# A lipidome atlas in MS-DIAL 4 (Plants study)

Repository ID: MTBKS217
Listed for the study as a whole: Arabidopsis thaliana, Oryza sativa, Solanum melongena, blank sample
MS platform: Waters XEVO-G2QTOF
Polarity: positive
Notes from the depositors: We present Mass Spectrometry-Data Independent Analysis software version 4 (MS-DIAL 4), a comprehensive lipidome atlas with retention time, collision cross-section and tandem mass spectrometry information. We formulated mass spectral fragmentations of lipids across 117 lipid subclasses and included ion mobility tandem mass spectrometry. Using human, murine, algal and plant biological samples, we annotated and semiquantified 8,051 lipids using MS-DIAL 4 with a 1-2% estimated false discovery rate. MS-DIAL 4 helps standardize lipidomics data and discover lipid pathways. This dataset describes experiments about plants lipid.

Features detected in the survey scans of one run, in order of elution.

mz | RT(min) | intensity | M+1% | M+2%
1044.3195 | 2.72 | 6.5e2 | 189 | -
1392.4202 | 2.72 | 4.9e2 | 155 | -
338.3397 | 2.72 | 4.4e2 | - | -
392.2852 | 2.72 | 3.9e2 | - | -
196.9993 | 2.72 | 3.2e2 | - | -
1071.5677 | 2.74 | 2.5e3 | 163 | -
970.6138 | 2.74 | 2.4e3 | - | -
1077.9138 | 2.74 | 2.4e3 | - | -
968.6012 | 2.74 | 1.8e3 | 66 | -
1012.3092 | 2.74 | 1.5e3 | - | -
600.2954 | 2.74 | 8.8e2 | - | -
1040.0678 | 2.74 | 5.1e2 | - | -
611.4620 | 2.74 | 3.7e2 | - | -
491.3573 | 2.75 | 8.9e2 | - | -
975.5529 | 2.75 | 7.3e2 | - | -
900.5927 | 2.75 | 5.8e2 | - | -
566.3974 | 2.77 | 1.5e3 | - | -
567.4248 | 2.77 | 7.6e2 | - | -
603.3497 | 2.77 | 4.0e2 | - | -
363.2508 | 2.77 | 3.8e2 | - | -
601.3243 | 2.78 | 2.1e3 | - | -
1060.0828 | 2.78 | 1.1e3 | - | -
783.4575 | 2.78 | 9.9e2 | - | -
826.5482 | 2.78 | 6.5e2 | - | -
1413.4516 | 2.78 | 5.4e2 | - | -
768.4884 | 2.78 | 3.1e2 | - | -
792.5147 | 2.80 | 1.1e3 | - | -
832.5188 | 2.80 | 6.8e2 | - | -
784.4749 | 2.80 | 6.7e2 | - | -
129.1028 | 2.80 | 6.6e2 | - | -
384.3526 | 2.80 | 4.4e2 | - | -
171.1507 | 2.81 | 1.1e3 | - | -
858.5400 | 2.81 | 9.5e2 | - | -
170.1293 | 2.83 | 1.5e3 | - | -
392.2916 | 2.83 | 9.3e2 | - | -
1164.3151 | 2.83 | 7.0e2 | - | -
757.4629 | 2.83 | 6.7e2 | - | -
139.0446 | 2.83 | 6.0e2 | - | -
730.4984 | 2.83 | 3.9e2 | - | -
827.5584 | 2.83 | 2.9e2 | - | -
440.7796 | 2.85 | 1.3e3 | - | -
629.4673 | 2.85 | 8.6e2 | - | -
864.5721 | 2.85 | 7.1e2 | - | -
882.5742 | 2.85 | 5.3e2 | - | -
772.5142 | 2.85 | 4.7e2 | - | -
128.1083 | 2.85 | 3.2e2 | - | -
1071.5636 | 2.87 | 2.7e3 | 152 | -
193.1607 | 2.87 | 6.4e2 | - | -
129.1054 | 2.87 | 4.2e2 | - | -
441.7974 | 2.89 | 2.5e3 | 67 | -
1077.9060 | 2.89 | 1.7e3 | - | -
1164.6375 | 2.89 | 1.5e3 | - | -
1077.2351 | 2.89 | 1.5e3 | 140 | -
1164.9672 | 2.89 | 9.9e2 | - | -
419.7744 | 2.89 | 8.2e2 | - | -
432.7908 | 2.89 | 8.2e2 | - | -
586.4285 | 2.89 | 7.9e2 | - | -
761.4705 | 2.89 | 3.8e2 | - | -
846.5812 | 2.89 | 3.5e2 | - | -
820.5508 | 2.91 | 2.8e3 | 52 | -
782.5347 | 2.91 | 2.2e3 | - | -
840.5346 | 2.91 | 1.8e3 | - | -
410.7756 | 2.91 | 1.4e3 | - | -
491.3502 | 2.91 | 1.3e3 | - | -
602.3628 | 2.91 | 1.2e3 | - | -
819.5503 | 2.91 | 1.1e3 | - | -
221.1549 | 2.91 | 9.2e2 | - | -
792.5281 | 2.91 | 6.5e2 | - | -
787.4924 | 2.91 | 6.3e2 | - | -
618.4260 | 2.91 | 5.1e2 | - | -
865.5705 | 2.91 | 4.2e2 | - | -
149.9320 | 2.94 | 1.4e3 | - | -
413.2753 | 2.94 | 1.0e3 | - | -
970.6097 | 2.94 | 9.8e2 | - | -
424.7948 | 2.94 | 6.4e2 | - | -
847.5323 | 2.94 | 6.3e2 | - | -
213.1863 | 2.94 | 3.8e2 | - | -
1073.2372 | 2.96 | 2.1e3 | - | -
794.5285 | 2.96 | 2.0e3 | 58 | -
836.5789 | 2.96 | 1.1e3 | - | -
660.4762 | 2.96 | 5.7e2 | - | -
589.4143 | 2.96 | 5.0e2 | - | -
419.2936 | 2.96 | 3.6e2 | - | -
114.0918 | 2.96 | 3.0e2 | - | -
798.5491 | 2.98 | 2.7e3 | - | -
341.3019 | 2.98 | 1.8e3 | - | -
811.4838 | 2.98 | 1.1e3 | - | -
821.5416 | 2.98 | 7.2e2 | - | -
565.3987 | 2.98 | 6.5e2 | - | -
379.2634 | 3.00 | 2.8e3 | - | -
376.3409 | 3.00 | 2.3e3 | - | -
401.3413 | 3.00 | 1.6e3 | - | -
826.5586 | 3.00 | 1.1e3 | - | -
825.5696 | 3.01 | 1.8e3 | - | -
578.4472 | 3.01 | 1.5e3 | - | -
629.4553 | 3.01 | 1.2e3 | - | -
779.5209 | 3.01 | 1.2e3 | - | -
783.5403 | 3.01 | 8.2e2 | - | -
866.5877 | 3.01 | 7.7e2 | - | -
111.0920 | 3.01 | 4.6e2 | - | -
1060.3396 | 3.01 | 3.4e2 | - | -
221.1527 | 3.01 | 2.8e2 | - | -
441.7944 | 3.02 | 2.4e3 | - | -
381.3513 | 3.02 | 1.2e3 | - | -
425.3652 | 3.02 | 4.1e2 | - | -
425.3761 | 3.04 | 1.5e3 | - | -
854.5921 | 3.04 | 1.3e3 | - | -
358.3665 | 3.04 | 1.3e3 | - | -
342.3487 | 3.04 | 1.0e3 | - | -
756.5403 | 3.04 | 6.8e2 | - | -
838.5110 | 3.04 | 4.4e2 | - | -
443.3017 | 3.07 | 2.1e3 | - | -
853.5901 | 3.07 | 4.7e2 | - | -
617.4178 | 3.07 | 4.0e2 | - | -
842.5483 | 3.10 | 2.5e3 | - | -
823.5664 | 3.10 | 1.6e3 | - | -
209.0792 | 3.10 | 1.3e3 | - | -
884.6050 | 3.10 | 1.0e3 | 47 | -
817.4735 | 3.10 | 7.4e2 | - | -
730.5089 | 3.10 | 3.6e2 | - | -
772.5464 | 3.13 | 2.5e3 | - | -
846.5510 | 3.13 | 1.0e3 | - | -
121.1238 | 3.13 | 9.3e2 | - | -
771.5450 | 3.13 | 9.1e2 | - | -
805.5118 | 3.13 | 4.8e2 | - | -
790.5232 | 3.17 | 2.6e3 | - | -
478.3531 | 3.17 | 2.4e3 | - | -
191.0713 | 3.17 | 2.3e3 | - | -
524.3957 | 3.17 | 2.1e3 | - | -
754.5167 | 3.17 | 1.0e3 | - | -
403.7674 | 3.20 | 2.2e3 | - | -
594.4625 | 3.20 | 1.9e3 | - | -
339.3265 | 3.20 | 1.2e3 | - | -
800.5510 | 3.23 | 2.0e3 | - | -
816.5390 | 3.23 | 1.9e3 | - | -
760.5001 | 3.23 | 1.4e3 | - | -
787.5523 | 3.26 | 2.4e3 | - | -
819.5529 | 3.26 | 2.2e3 | - | -
339.2717 | 3.26 | 1.6e3 | - | -
420.7684 | 3.26 | 1.3e3 | - | -
199.1693 | 3.29 | 3.8e2 | - | -
774.5611 | 3.33 | 1.7e3 | - | -
190.9572 | 3.33 | 1.3e3 | - | -
756.5513 | 3.33 | 1.2e3 | - | -
816.5606 | 3.33 | 9.1e2 | - | -
588.4496 | 3.33 | 8.4e2 | - | -
860.5982 | 3.33 | 6.3e2 | - | -
840.5483 | 3.37 | 2.8e3 | 48 | -
1332.1470 | 3.37 | 1.6e3 | - | -
833.5243 | 3.37 | 1.3e3 | - | -
844.5835 | 3.37 | 6.8e2 | - | -
1331.5491 | 3.37 | 6.2e2 | 86 | -
820.5560 | 3.40 | 1.0e3 | - | -
819.5755 | 3.40 | 9.3e2 | - | -
1331.9380 | 3.40 | 9.0e2 | - | -
829.5458 | 3.40 | 6.0e2 | - | -
386.3963 | 3.44 | 1.8e3 | - | -
776.5211 | 3.44 | 1.7e3 | - | -
829.5896 | 3.44 | 7.4e2 | - | -
420.3190 | 3.47 | 2.6e3 | - | -
714.5108 | 3.47 | 1.7e3 | - | -
786.5501 | 3.51 | 2.0e3 | - | -
1328.9439 | 3.51 | 1.0e3 | - | -
251.1815 | 3.51 | 5.4e2 | - | -
812.5741 | 3.55 | 2.1e3 | 42 | -
731.4803 | 3.55 | 7.2e2 | - | -
769.4833 | 3.62 | 1.5e3 | - | -
942.5912 | 3.62 | 7.9e2 | - | -
820.5456 | 3.66 | 2.3e3 | - | -
798.5652 | 3.66 | 1.3e3 | - | -
1499.0275 | 3.69 | 2.7e3 | - | -
424.7917 | 3.69 | 2.1e3 | - | -
716.5208 | 3.69 | 1.3e3 | - | -
826.5760 | 3.69 | 7.5e2 | - | -
190.9598 | 3.73 | 8.2e2 | - | -
725.5040 | 3.73 | 5.9e2 | - | -
337.2743 | 3.80 | 2.3e3 | - | -
732.5422 | 3.84 | 2.0e3 | - | -
1536.0425 | 3.84 | 7.5e2 | - | -
1468.0183 | 3.88 | 2.7e3 | - | -
599.5023 | 3.88 | 2.6e3 | - | -
425.7983 | 3.88 | 2.1e3 | - | -
1506.0561 | 3.88 | 1.3e3 | 122 | -
1474.1067 | 3.95 | 2.6e3 | - | -
848.5808 | 3.95 | 2.2e3 | - | -
445.3657 | 3.95 | 1.8e3 | - | -
184.0731 | 3.98 | 1.7e3 | - | -
761.4946 | 3.98 | 9.7e2 | - | -
413.7960 | 4.06 | 2.0e3 | - | -
787.5679 | 4.06 | 2.0e3 | - | -
1531.1033 | 4.06 | 1.9e3 | - | -
170.1267 | 4.06 | 7.4e2 | - | -
147.9289 | 4.06 | 6.5e2 | - | -
404.7753 | 4.09 | 2.4e3 | - | -
904.5692 | 4.09 | 1.3e3 | - | -
827.5907 | 4.09 | 1.1e3 | - | -
850.5978 | 4.13 | 2.6e3 | - | -
1448.0613 | 4.13 | 1.1e3 | - | -
818.6212 | 4.16 | 1.5e3 | - | -
1537.1228 | 4.20 | 2.7e3 | - | -
